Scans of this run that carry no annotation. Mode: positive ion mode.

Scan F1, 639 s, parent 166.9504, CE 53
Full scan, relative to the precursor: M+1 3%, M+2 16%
- High, 15-50%: 147.7595 126.0186 91.9547 91.5390 66.7911 63.4454 56.8470 55.2345 51.6956
- Top, >50%: 91.9489

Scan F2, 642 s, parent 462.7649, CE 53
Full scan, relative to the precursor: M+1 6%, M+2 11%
- High, 15-50%: 219.2866 183.3997 127.0878 122.9255 67.7415 66.3199
- Top, >50%: 91.9501

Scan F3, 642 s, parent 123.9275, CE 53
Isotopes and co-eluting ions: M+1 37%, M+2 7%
- Top, >50%: 77.0916 59.0682

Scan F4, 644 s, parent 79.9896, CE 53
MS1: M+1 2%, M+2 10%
- Top, >50%: 77.5891 76.8539 76.7404 73.9414 72.7735 58.9151

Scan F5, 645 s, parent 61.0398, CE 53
- Low, <4%: 58.8031
- Top, >50%: 61.0401

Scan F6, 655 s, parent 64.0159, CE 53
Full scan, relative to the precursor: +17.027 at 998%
- Top, >50%: 64.0185

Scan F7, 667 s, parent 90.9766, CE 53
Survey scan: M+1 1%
- High, 15-50%: 75.8529 52.0361
- Top, >50%: 62.9821

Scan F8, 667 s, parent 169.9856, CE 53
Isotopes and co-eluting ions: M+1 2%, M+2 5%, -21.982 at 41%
- Mid, 4-15%: 136.0614 91.9510 79.0566
- High, 15-50%: 110.0717 83.0605
- Top, >50%: 169.9864

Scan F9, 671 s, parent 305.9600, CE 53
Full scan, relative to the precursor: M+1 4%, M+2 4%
- Low, <4%: 305.9617 211.0131 91.9506
- High, 15-50%: 237.9738
- Top, >50%: 169.9863

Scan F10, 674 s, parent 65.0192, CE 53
- Top, >50%: 65.0266

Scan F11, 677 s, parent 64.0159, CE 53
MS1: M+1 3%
- Top, >50%: 56.5000 55.2657 50.7270

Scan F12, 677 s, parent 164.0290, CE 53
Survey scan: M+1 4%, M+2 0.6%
- High, 15-50%: 164.0298 120.0036
- Top, >50%: 62.9822

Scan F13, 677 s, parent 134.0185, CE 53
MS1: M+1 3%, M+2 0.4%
- Low, <4%: 56.3489
- Mid, 4-15%: 124.1013 114.2117 97.3438 92.3006 76.5889 73.1309 62.2498 61.6541
- Top, >50%: 134.0193

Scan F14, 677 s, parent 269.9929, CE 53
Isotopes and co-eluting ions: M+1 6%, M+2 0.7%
- Low, <4%: 202.0070 90.9767
- Top, >50%: 134.0193

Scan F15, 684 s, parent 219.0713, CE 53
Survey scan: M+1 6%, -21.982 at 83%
- Low, <4%: 199.8181
- Mid, 4-15%: 91.9509 62.9822
- Top, >50%: 219.0722

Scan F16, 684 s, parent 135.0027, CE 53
- Top, >50%: 70.0474 63.0214 56.0754 55.9498

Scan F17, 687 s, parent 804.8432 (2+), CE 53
- High, 15-50%: 1246.7687 1110.7900 1042.8010 974.8173 906.8271 838.8401 702.8656 430.9152
- Top, >50%: 226.9521 158.9646

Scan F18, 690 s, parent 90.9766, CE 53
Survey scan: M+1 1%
- High, 15-50%: 74.7519 62.2200 60.8356
- Top, >50%: 62.9821

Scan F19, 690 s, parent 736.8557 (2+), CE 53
- High, 15-50%: 1110.7849 974.8186 906.8265 838.8370 770.8530 702.8660 430.9151 362.9276
- Top, >50%: 226.9520 158.9645

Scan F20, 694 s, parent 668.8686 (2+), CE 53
- Mid, 4-15%: 498.9040
- High, 15-50%: 838.8408 770.8549 702.8657 634.8800 566.8870 430.9153 362.9266
- Top, >50%: 226.9519 158.9646

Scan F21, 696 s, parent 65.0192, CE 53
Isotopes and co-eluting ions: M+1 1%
- Top, >50%: 60.3352 59.0443 52.1912

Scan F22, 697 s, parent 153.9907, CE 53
- High, 15-50%: 68.1493 59.3259 52.5280
- Top, >50%: 136.0484 132.8074

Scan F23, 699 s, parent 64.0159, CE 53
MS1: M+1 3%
- Top, >50%: 62.3034 60.1512 59.9662 59.1965 58.4082 57.8060 54.5841 54.1368 52.1424 51.4390

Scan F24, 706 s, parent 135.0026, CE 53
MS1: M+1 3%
- Top, >50%: 129.3546 112.6646 54.3817 50.9635

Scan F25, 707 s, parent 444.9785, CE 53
- Mid, 4-15%: 272.3043 226.9526 162.9451 91.9493
- High, 15-50%: 376.9435 309.0049 240.9677
- Top, >50%: 173.0303 104.9925 90.9769

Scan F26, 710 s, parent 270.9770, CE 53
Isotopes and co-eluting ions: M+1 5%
- Mid, 4-15%: 247.6292 97.3771
- High, 15-50%: 91.9509
- Top, >50%: 135.0034

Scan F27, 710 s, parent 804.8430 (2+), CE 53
- High, 15-50%: 1246.7711 1110.7893 1042.8186 974.8139 906.8296 770.8571 702.8641 430.9159
- Top, >50%: 226.9521 158.9645

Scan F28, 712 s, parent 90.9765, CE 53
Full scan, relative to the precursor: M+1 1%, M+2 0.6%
- High, 15-50%: 86.1614 74.4538 72.5114 58.3783 53.7624
- Top, >50%: 62.9821

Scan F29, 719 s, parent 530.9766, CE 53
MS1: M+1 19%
- Mid, 4-15%: 184.5231 84.4010
- Top, >50%: 191.0406

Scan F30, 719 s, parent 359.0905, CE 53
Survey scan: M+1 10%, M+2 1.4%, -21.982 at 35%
- Mid, 4-15%: 173.0303 62.9821
- High, 15-50%: 359.0923
- Top, >50%: 191.0409

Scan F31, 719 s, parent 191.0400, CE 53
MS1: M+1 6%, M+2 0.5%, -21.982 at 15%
- Mid, 4-15%: 70.0655
- High, 15-50%: 174.0332 62.9822
- Top, >50%: 151.0482

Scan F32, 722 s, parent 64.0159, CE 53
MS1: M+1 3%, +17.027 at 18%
- Top, >50%: 63.8342

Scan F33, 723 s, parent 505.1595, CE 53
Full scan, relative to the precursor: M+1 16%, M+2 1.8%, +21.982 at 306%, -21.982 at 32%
- High, 15-50%: 406.3829 65.9759
- Top, >50%: 191.0412 91.9513

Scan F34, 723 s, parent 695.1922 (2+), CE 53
- Low, <4%: 863.2486 549.1251 381.0758 359.0938 231.0332 195.9967
- Mid, 4-15%: 527.1440 173.0307
- Top, >50%: 695.1961 191.0409

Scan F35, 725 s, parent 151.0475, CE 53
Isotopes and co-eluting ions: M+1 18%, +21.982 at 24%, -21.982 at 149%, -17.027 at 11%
- Top, >50%: 103.4839 91.9510 88.9942 65.7790 56.8432

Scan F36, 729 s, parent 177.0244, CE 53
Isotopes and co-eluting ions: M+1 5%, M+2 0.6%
- Mid, 4-15%: 59.9991
- High, 15-50%: 159.9986 159.0140 62.9823
- Top, >50%: 177.0249

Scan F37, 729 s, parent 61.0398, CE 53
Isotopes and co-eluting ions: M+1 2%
- Mid, 4-15%: 61.0846
- Top, >50%: 61.0401

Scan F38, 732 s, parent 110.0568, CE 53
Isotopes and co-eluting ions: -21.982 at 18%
- Low, <4%: 110.0597 82.0657
- Mid, 4-15%: 92.0467
- Top, >50%: 63.0485

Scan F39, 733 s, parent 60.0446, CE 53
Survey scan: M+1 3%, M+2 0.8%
- Mid, 4-15%: 60.0812
- Top, >50%: 60.0561 60.0449

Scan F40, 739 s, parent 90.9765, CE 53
- Top, >50%: 76.4051 60.0701

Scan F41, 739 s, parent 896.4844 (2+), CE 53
- Mid, 4-15%: 1272.5201 1004.4731 287.1497 199.1067 171.1122
- High, 15-50%: 181.0968 159.0915 132.0804 130.0649
- Top, >50%: 896.4896

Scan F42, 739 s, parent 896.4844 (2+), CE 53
- Low, <4%: 201.1240
- Mid, 4-15%: 287.1513 199.1073 181.0975 173.1280 171.1134 159.0915 132.0806 130.0648
- Top, >50%: 896.4913

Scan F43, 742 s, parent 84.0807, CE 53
- High, 15-50%: 84.0767
- Top, >50%: 84.0810 56.0500

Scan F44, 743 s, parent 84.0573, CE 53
- Mid, 4-15%: 50.9118
- Top, >50%: 56.0500

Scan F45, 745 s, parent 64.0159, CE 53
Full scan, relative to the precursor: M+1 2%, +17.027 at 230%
- High, 15-50%: 58.1620 57.4166 57.3770 56.7808
- Top, >50%: 64.0187

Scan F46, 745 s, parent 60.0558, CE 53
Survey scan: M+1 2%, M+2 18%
- Mid, 4-15%: 60.0812
- Top, >50%: 60.0561

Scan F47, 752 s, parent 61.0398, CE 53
- Low, <4%: 61.0845 61.0622 60.7966
- Top, >50%: 61.0401

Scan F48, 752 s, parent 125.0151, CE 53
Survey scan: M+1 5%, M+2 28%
- High, 15-50%: 119.0832 91.9490 84.0449 69.0452 60.0571
- Top, >50%: 125.0157

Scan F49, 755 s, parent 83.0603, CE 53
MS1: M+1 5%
- High, 15-50%: 74.0966
- Top, >50%: 83.0608

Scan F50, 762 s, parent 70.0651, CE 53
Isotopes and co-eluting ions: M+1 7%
- Low, <4%: 68.0499
- Top, >50%: 70.0654

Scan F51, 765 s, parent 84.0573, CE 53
- High, 15-50%: 74.0967 69.0576
- Top, >50%: 56.0499

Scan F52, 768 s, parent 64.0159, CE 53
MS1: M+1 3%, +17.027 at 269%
- High, 15-50%: 53.2789
- Top, >50%: 64.0186

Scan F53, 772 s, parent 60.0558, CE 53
- Mid, 4-15%: 60.0812
- Top, >50%: 60.0561

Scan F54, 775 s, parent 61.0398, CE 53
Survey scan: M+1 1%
- Low, <4%: 58.9363 53.0245 52.4826
- Top, >50%: 61.0401

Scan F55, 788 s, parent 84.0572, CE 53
- High, 15-50%: 74.0966
- Top, >50%: 56.0500

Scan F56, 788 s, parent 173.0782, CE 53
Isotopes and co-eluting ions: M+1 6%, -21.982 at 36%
- Mid, 4-15%: 135.1572 95.2605 84.7696
- High, 15-50%: 132.1024
- Top, >50%: 86.0968

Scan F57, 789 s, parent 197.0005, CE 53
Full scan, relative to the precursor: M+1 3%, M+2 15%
- High, 15-50%: 81.2190 72.9857 58.7326
- Top, >50%: 154.6282 150.4908 114.0766 105.3226 72.9373 60.7702

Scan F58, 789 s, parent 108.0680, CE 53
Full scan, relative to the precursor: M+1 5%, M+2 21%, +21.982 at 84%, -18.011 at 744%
- Top, >50%: 66.0299 61.9244 59.9554 53.9783

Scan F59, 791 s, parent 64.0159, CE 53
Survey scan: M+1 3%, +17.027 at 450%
- Top, >50%: 64.0186 54.3268

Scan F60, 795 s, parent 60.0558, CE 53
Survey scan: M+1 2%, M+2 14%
- Mid, 4-15%: 60.0812
- Top, >50%: 60.0561

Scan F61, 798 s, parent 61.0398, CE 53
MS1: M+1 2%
- Low, <4%: 61.0846
- Top, >50%: 61.0401

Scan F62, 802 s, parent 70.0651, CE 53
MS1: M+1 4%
- Low, <4%: 68.0495 52.8072
- Top, >50%: 70.0654

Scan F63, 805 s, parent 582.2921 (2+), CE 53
- Mid, 4-15%: 961.4321 310.4033 226.1200 126.0553 91.9529 88.0395
- High, 15-50%: 582.2960 129.1026 86.0968
- Top, >50%: 84.0811

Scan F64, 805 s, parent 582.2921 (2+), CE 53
- Mid, 4-15%: 399.3640 217.0822 157.8167 85.0842 84.0449
- High, 15-50%: 582.2953 129.1027 91.9499 86.0967
- Top, >50%: 84.0810

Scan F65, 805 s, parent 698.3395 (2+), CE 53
- Mid, 4-15%: 420.3697 179.6629 168.9251 130.4928 102.0552 98.0604
- High, 15-50%: 130.0867 103.0548
- Top, >50%: 698.3396 120.0812

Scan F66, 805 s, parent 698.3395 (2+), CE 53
- High, 15-50%: 1095.5658 1034.7511 951.3461 175.1201 130.0867 126.0544 103.0543 98.0607
- Top, >50%: 698.3365 120.0811

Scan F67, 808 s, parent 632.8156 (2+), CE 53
- High, 15-50%: 1241.1553 961.8956 881.5490 781.9709 729.0857 444.8923 130.0861 129.1034 112.0764
- Top, >50%: 632.8174

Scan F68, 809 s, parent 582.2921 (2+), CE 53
- Mid, 4-15%: 167.6497 100.3542
- High, 15-50%: 129.1022 85.0844
- Top, >50%: 86.0966 84.0810

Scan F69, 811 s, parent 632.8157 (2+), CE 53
- Mid, 4-15%: 624.3134 153.1023 111.0558
- High, 15-50%: 579.7954 141.0661 112.0760 88.0396
- Top, >50%: 632.8202 130.0865 129.1024

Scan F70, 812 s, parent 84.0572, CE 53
- High, 15-50%: 73.9701
- Top, >50%: 56.0500

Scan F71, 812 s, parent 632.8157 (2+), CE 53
- High, 15-50%: 607.9901 579.7856 189.8116 175.1064 173.1291 112.0757 88.0395
- Top, >50%: 634.3267 130.0865 129.1028

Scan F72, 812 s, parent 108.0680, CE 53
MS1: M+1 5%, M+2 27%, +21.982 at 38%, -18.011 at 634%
- Top, >50%: 91.9462 71.2301 68.4386 67.2109 54.2098

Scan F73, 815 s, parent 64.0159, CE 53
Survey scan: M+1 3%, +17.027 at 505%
- Top, >50%: 64.0186 52.2859

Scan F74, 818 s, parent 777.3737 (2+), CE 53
- Mid, 4-15%: 765.4089 732.7347 438.9775 185.0924 175.1196 171.0763 159.0764 113.0704
- High, 15-50%: 120.0811
- Top, >50%: 777.3784

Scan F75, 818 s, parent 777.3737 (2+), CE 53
- Mid, 4-15%: 838.8746 554.9833 530.1055 159.0762 158.0931 131.0814
- High, 15-50%: 288.2042 175.1191
- Top, >50%: 777.3782 120.0812

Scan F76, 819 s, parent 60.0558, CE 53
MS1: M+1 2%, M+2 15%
- Mid, 4-15%: 60.0448
- High, 15-50%: 60.0812
- Top, >50%: 60.0561

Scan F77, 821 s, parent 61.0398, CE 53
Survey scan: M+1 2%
- Low, <4%: 58.1231 57.9197 53.3800
- Top, >50%: 61.0401

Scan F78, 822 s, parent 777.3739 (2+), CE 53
- High, 15-50%: 1066.2274 741.0903 694.3674 493.4302 397.0615 288.2035 281.9870 229.5805
- Top, >50%: 778.8800 120.0805

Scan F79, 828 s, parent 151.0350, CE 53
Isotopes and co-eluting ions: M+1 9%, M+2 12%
- High, 15-50%: 128.4473 91.9141 61.8375 61.7576
- Top, >50%: 91.9527

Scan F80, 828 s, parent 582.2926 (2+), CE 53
- Mid, 4-15%: 115.8055
- High, 15-50%: 582.2994 565.5967 256.2660 223.8978 129.1034 112.5240 86.0967
- Top, >50%: 84.0809

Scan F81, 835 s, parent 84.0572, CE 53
- High, 15-50%: 53.0028
- Top, >50%: 56.0499

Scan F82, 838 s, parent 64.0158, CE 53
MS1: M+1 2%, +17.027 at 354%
- Top, >50%: 64.0185 51.9723 50.4065

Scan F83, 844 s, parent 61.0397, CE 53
- Low, <4%: 53.9607
- Top, >50%: 61.0401

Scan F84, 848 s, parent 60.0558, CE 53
- Mid, 4-15%: 60.0448
- High, 15-50%: 60.0812
- Top, >50%: 60.0561

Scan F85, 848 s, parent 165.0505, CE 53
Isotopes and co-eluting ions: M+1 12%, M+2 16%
- Top, >50%: 139.6484 103.3332 91.9509

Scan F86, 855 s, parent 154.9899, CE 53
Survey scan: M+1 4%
- Top, >50%: 123.9731 114.0670 82.0530

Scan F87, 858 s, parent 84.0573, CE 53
- High, 15-50%: 74.0967 55.9095
- Top, >50%: 56.0501

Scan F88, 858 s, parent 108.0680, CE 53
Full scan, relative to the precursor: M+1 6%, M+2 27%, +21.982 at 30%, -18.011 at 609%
- Top, >50%: 95.4885 68.2612

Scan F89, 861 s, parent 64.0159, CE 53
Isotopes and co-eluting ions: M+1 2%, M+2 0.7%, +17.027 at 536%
- Top, >50%: 64.0188 52.9382

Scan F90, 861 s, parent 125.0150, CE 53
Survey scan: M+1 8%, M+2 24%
- High, 15-50%: 91.9488 84.0446
- Top, >50%: 125.0158

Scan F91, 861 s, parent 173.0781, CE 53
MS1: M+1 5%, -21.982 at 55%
- High, 15-50%: 128.4847 117.3577 109.3364 97.3120 64.1375 63.1375 58.0907
- Top, >50%: 86.0966

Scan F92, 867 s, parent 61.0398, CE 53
- Low, <4%: 54.5227
- Top, >50%: 61.0401

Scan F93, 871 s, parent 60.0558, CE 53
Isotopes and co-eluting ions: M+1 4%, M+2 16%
- Mid, 4-15%: 60.0449
- High, 15-50%: 60.0812
- Top, >50%: 60.0561

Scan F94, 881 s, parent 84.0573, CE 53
- High, 15-50%: 73.0330 57.9074
- Top, >50%: 56.0500

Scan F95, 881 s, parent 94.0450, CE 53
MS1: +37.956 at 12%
- Top, >50%: 79.1663 65.9104 64.1603 57.0331 53.2103 50.3334

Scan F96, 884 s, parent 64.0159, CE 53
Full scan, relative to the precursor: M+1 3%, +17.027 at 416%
- Top, >50%: 64.0185

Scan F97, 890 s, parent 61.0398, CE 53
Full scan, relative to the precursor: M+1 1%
- Low, <4%: 58.1980
- Top, >50%: 61.0401

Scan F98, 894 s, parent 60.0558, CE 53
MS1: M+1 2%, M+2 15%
- Mid, 4-15%: 60.0449
- High, 15-50%: 60.0812
- Top, >50%: 60.0561

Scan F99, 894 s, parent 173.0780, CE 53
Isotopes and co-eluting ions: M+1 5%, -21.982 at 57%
- High, 15-50%: 173.0789 132.4982 126.7330 109.0892
- Top, >50%: 86.0966

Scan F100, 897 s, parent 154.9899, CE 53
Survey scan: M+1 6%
- Top, >50%: 144.1974 119.8473 114.0921 103.3852 91.7998 81.2602 73.8529 67.7261 63.8245

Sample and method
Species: Rattus norvegicus
MS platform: Thermo Q Exactive Orbitrap
Study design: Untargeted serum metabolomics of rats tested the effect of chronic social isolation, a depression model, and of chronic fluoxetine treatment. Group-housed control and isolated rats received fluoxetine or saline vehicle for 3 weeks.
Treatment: fluoxetine
Material: serum
Dose: 15 mg/kg/day
Health: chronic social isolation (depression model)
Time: 3 weeks treatment
Study: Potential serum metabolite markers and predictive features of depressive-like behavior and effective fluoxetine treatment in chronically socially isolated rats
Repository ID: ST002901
